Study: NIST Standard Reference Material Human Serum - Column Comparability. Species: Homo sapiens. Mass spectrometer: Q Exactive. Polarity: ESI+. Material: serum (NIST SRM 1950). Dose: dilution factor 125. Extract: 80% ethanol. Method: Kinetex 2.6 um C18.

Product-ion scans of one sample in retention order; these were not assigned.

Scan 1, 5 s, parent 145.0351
56.965   4 | 62.929   4 | 84.960   76 | 97.008   9 | 100.112   4 |
102.970   22 | 118.967   3 | 120.981   12 | 121.966   27 | 122.019   100

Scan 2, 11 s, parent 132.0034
71.930   8 | 72.937   61 | 86.096   33 | 90.948   27 | 97.008   18 |
99.003   52 | 107.950   8 | 113.964   33 | 122.019   100 | 125.961   13

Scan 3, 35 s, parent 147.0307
64.928   10 | 84.045   6 | 88.952   23 | 97.008   21 | 106.963   6 |
122.019   20 | 123.023   10 | 123.964   55 | 124.015   100 | 142.026   17

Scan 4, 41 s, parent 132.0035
72.937   49 | 86.097   22 | 88.004   7 | 90.948   21 | 97.008   16 |
99.003   53 | 108.958   9 | 113.964   28 | 122.019   100 | 125.961   8

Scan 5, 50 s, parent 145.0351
56.965   4 | 62.929   2 | 84.960   82 | 85.963   2 | 97.008   9 |
102.970   24 | 120.981   12 | 121.966   13 | 122.019   100 | 135.007   2

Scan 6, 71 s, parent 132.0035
72.937   36 | 86.097   16 | 88.004   6 | 90.948   19 | 97.008   17 |
99.003   50 | 108.958   7 | 113.964   24 | 122.019   100 | 125.961   8

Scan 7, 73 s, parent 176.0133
97.008   25 | 106.992   33 | 125.003   100 | 125.961   6 | 128.951   34 |
135.946   8 | 146.961   23 | 153.956   14 | 158.003   19 | 176.013   7

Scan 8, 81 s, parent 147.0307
84.960   6 | 88.952   12 | 97.008   15 | 122.019   16 | 123.022   7 |
123.964   32 | 124.015   100 | 130.008   7 | 142.025   14 | 147.031   7

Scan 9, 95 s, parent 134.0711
70.003   4 | 74.938   6 | 84.960   28 | 92.900   9 | 92.949   12 |
97.008   27 | 134.071   100

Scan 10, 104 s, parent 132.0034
71.930   4 | 72.937   36 | 86.096   16 | 90.948   18 | 97.008   17 |
99.003   51 | 108.958   5 | 113.964   23 | 122.019   100 | 125.961   6

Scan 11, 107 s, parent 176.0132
97.008   25 | 106.992   28 | 125.002   100 | 125.961   11 | 128.951   23 |
135.945   12 | 146.962   26 | 153.956   7 | 158.003   18 | 176.013   13

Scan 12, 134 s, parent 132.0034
72.937   32 | 86.096   13 | 90.948   15 | 97.008   14 | 99.003   50 |
107.950   5 | 108.958   4 | 113.964   20 | 122.019   100 | 125.961   7

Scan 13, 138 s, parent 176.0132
90.947   5 | 97.007   26 | 106.992   32 | 125.002   100 | 128.951   23 |
135.945   7 | 146.961   21 | 153.955   6 | 158.003   21 | 176.013   19

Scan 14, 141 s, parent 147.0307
64.928   3 | 84.960   6 | 88.953   14 | 97.008   15 | 120.024   4 |
122.019   15 | 123.023   6 | 123.964   33 | 124.015   100 | 142.025   16

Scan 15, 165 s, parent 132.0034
71.930   4 | 72.937   29 | 86.096   14 | 90.948   16 | 97.008   14 |
99.003   47 | 108.958   5 | 113.964   20 | 122.019   100 | 125.961   6

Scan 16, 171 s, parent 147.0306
64.928   7 | 84.960   3 | 88.952   14 | 97.007   14 | 120.024   3 |
122.019   17 | 123.022   6 | 123.964   34 | 124.015   100 | 142.025   14

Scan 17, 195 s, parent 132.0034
72.937   30 | 86.096   18 | 88.004   6 | 88.023   5 | 90.948   14 |
97.008   11 | 99.003   49 | 113.964   20 | 122.019   100 | 125.961   5

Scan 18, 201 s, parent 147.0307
64.928   15 | 84.960   10 | 88.953   10 | 97.008   14 | 105.954   5 |
122.019   15 | 123.022   13 | 123.964   88 | 124.015   100 | 142.025   21

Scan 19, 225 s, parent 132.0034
72.937   25 | 86.096   20 | 88.004   8 | 88.023   14 | 90.948   13 |
97.008   13 | 99.003   47 | 108.958   6 | 113.964   19 | 122.019   100

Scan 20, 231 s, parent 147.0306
64.928   16 | 84.960   10 | 88.952   9 | 97.008   9 | 105.954   9 |
122.019   15 | 123.964   100 | 124.015   85 | 142.026   14 | 147.031   4

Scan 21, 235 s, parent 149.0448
88.953   13 | 91.057   14 | 93.037   6 | 99.003   26 | 105.963   7 |
116.967   7 | 122.019   100 | 126.972   6 | 132.004   22 | 149.045   32

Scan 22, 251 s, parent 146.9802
64.928   17 | 84.960   12 | 88.953   7 | 97.008   2 | 105.954   5 |
122.019   12 | 123.023   6 | 123.964   100 | 124.015   59 | 142.026   13

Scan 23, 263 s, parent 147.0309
64.928   15 | 84.960   11 | 88.953   9 | 97.008   8 | 105.954   7 |
122.019   11 | 123.023   3 | 123.964   100 | 124.015   67 | 142.025   10

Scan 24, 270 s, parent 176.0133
83.959   7 | 92.950   8 | 97.008   27 | 106.992   35 | 125.002   100 |
128.951   16 | 146.961   12 | 158.003   9 | 166.027   8 | 176.014   14

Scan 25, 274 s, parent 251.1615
62.044   3 | 68.957   3 | 85.065   3 | 89.884   3 | 151.005   4 |
205.041   3 | 210.950   5 | 229.074   30 | 247.085   16 | 251.161   100

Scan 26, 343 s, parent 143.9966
56.965   9 | 62.929   16 | 79.018   37 | 84.960   67 | 88.023   33 |
102.970   19 | 103.955   9 | 120.981   11 | 121.966   100 | 122.019   28

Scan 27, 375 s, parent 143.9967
56.965   10 | 62.929   17 | 79.018   59 | 84.960   64 | 88.023   48 |
102.970   17 | 103.955   7 | 120.981   9 | 121.966   100 | 122.019   23

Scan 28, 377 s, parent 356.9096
90.977   100 | 130.949   7 | 220.935   53 | 238.877   6 | 288.922   12

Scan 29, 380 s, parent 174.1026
92.949   4 | 99.003   8 | 100.112   14 | 122.019   70 | 132.004   13 |
132.080   5 | 150.014   100 | 151.018   5 | 151.938   7 | 174.101   35

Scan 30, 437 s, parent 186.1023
84.960   100 | 88.022   17 | 102.970   24 | 117.980   21 | 118.967   18 |
119.975   59 | 135.008   26 | 162.007   18 | 163.002   34 | 186.102   58

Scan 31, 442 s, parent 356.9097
80.948   4 | 90.977   100 | 114.979   3 | 126.972   3 | 194.131   3 |
220.934   50 | 288.922   15 | 337.396   3 | 340.922   3

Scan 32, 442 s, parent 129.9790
59.061   2 | 77.999   5 | 84.081   2 | 86.006   4 | 87.004   100 |
88.952   3 | 96.009   15 | 112.967   3 | 113.964   34

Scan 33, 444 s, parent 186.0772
84.960   100 | 88.022   19 | 102.970   20 | 116.997   14 | 117.979   16 |
118.967   25 | 119.975   45 | 162.007   15 | 163.003   33 | 186.078   51

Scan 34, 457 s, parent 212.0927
82.945   15 | 84.047   6 | 88.076   8 | 88.953   27 | 117.121   6 |
147.989   9 | 195.122   8 | 212.093   100

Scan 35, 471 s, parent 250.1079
53.960   4 | 114.128   5 | 177.172   6 | 223.843   5 | 250.109   100

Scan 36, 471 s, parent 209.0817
84.960   100 | 102.970   23 | 120.981   13 | 125.987   13 | 143.997   42 |
145.000   3 | 149.060   7 | 150.103   3 | 162.007   3 | 209.083   30

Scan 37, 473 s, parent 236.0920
58.961   5 | 90.977   11 | 97.962   7 | 137.834   6 | 236.093   100

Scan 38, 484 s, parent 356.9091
90.976   100 | 140.988   3 | 220.934   55 | 288.921   14

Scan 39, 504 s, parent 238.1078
89.060   9 | 90.977   32 | 124.830   6 | 166.063   5 | 173.976   7 |
238.109   100

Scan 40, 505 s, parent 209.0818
84.960   100 | 102.970   24 | 117.959   4 | 120.981   12 | 125.986   13 |
143.997   37 | 145.000   3 | 149.060   5 | 150.102   3 | 209.082   54

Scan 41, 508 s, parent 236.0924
78.071   6 | 90.977   9 | 109.994   6 | 118.087   8 | 234.243   6 |
236.094   100

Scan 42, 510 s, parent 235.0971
58.961   6 | 68.987   6 | 69.051   6 | 79.071   7 | 117.997   7 |
235.098   100

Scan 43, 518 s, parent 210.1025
60.011   3 | 66.911   4 | 80.948   8 | 168.863   5 | 210.103   100

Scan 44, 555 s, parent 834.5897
71.073   5 | 85.101   4 | 86.096   65 | 125.000   4 | 146.982   100 |
184.073   66 | 402.961   4 | 650.582   5 | 651.592   6 | 774.578   4

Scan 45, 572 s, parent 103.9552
58.066   34 | 59.061   6 | 62.929   100

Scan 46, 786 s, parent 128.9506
70.066   3 | 70.942   3 | 77.001   4 | 86.006   100 | 86.956   4 |
88.953   14 | 95.012   13 | 97.008   7 | 106.963   4 | 111.968   34

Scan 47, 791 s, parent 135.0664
84.960   47 | 94.943   7 | 97.007   9 | 102.970   11 | 109.076   9 |
113.964   10 | 116.932   6 | 123.965   10 | 126.955   8 | 135.066   100

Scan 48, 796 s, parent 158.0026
55.935   42 | 90.948   10 | 97.008   46 | 106.992   34 | 125.002   100 |
125.961   11 | 128.951   42 | 135.945   21 | 146.961   36 | 153.956   16

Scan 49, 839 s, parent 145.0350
56.965   4 | 62.929   14 | 84.960   93 | 97.008   9 | 102.970   27 |
103.955   7 | 120.981   14 | 121.966   87 | 122.019   100 | 135.007   3

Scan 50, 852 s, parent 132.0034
72.937   83 | 86.096   27 | 88.004   8 | 90.948   45 | 97.008   18 |
99.003   46 | 108.958   11 | 113.964   53 | 122.019   100 | 125.961   12

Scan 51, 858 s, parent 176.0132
55.935   8 | 97.007   23 | 106.992   29 | 125.002   100 | 128.951   48 |
135.945   14 | 146.961   41 | 153.956   18 | 158.003   22 | 176.013   14

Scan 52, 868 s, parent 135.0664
74.938   6 | 82.083   5 | 84.960   28 | 91.054   5 | 97.008   9 |
102.970   10 | 135.066   100

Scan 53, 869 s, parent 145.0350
56.965   4 | 62.929   10 | 84.960   95 | 97.008   9 | 102.970   26 |
103.955   6 | 120.981   15 | 121.966   63 | 122.019   100 | 135.008   3
